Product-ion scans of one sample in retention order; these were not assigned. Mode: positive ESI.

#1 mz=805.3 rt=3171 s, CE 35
m_z = np.array([478.3,490.4,520.5,522.3,602.2,611.3,638.2,642.7,643.3,652.3,684.3,737.2,755.2,773.4])
rel_int = np.array([3,3,2,82,3,13,3,10,89,10,100,5,5,56])

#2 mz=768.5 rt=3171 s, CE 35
m_z = np.array([235.2,277.0,278.8,323.0,367.1,410.9,541.1,543.3,580.3,599.1,657.9,701.3,704.2,715.1])
rel_int = np.array([6,8,4,3,3,3,8,3,3,13,2,2,3,100])

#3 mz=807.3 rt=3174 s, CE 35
m_z = np.array([490.3,492.3,522.3,523.3,595.4,613.3,645.2,652.3,684.3,685.3,739.4,775.3])
rel_int = np.array([1,2,3,1,1,35,46,5,11,2,1,100])

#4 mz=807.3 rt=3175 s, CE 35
m_z = np.array([490.3,492.3,522.2,613.3,614.3,645.2,646.2,652.3,653.4,684.3,685.4,757.2,775.3,776.3])
rel_int = np.array([1,1,2,29,7,41,5,4,1,9,2,2,100,29])

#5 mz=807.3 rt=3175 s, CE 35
m_z = np.array([613.3,614.3,615.3,645.3,646.2,647.2,653.2,654.3,684.3,685.3,686.3,759.2,776.2,777.3])
rel_int = np.array([10,33,21,11,27,23,6,5,2,9,10,3,100,96])

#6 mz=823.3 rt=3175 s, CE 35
m_z = np.array([508.3,538.1,585.2,611.4,629.2,642.9,660.6,661.3,694.0,773.2,789.5,790.4,791.4,805.1])
rel_int = np.array([5,8,6,12,57,26,16,100,5,24,7,6,36,39])

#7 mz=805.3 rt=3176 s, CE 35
m_z = np.array([478.5,490.2,521.0,522.3,611.2,625.1,643.2,652.4,682.4,684.3,737.2,755.3,773.3,787.4])
rel_int = np.array([2,3,2,86,11,1,100,9,4,93,5,5,72,2])

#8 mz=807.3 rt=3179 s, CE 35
m_z = np.array([490.3,492.3,522.2,613.2,645.2,652.3,684.3,757.4,775.3])
rel_int = np.array([1,1,1,28,26,5,6,1,100])

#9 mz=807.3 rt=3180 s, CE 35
m_z = np.array([490.2,522.2,613.3,614.4,645.3,646.3,652.3,684.2,685.3,757.3,775.3,776.3])
rel_int = np.array([1,2,25,6,24,3,3,6,1,2,100,25])

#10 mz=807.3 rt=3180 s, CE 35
m_z = np.array([613.3,614.3,615.2,645.4,646.3,647.3,653.3,654.4,685.3,686.3,732.4,758.3,776.2,777.3])
rel_int = np.array([6,26,9,6,17,7,4,2,5,2,1,2,100,48])

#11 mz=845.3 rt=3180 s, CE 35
m_z = np.array([683.3,690.5,691.2,692.4,769.3,813.3])
rel_int = np.array([1,1,3,1,4,100])

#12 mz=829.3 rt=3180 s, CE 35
m_z = np.array([667.2,676.4,753.4,797.3])
rel_int = np.array([1,1,3,100])

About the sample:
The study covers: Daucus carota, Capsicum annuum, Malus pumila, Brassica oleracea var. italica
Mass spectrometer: LTQ-FT (Thermo Fisher Scientific)
Run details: organism: Fragaria x ananassa; isolate: KDRI2022_SE62_KP015; tissue: fruit
Project: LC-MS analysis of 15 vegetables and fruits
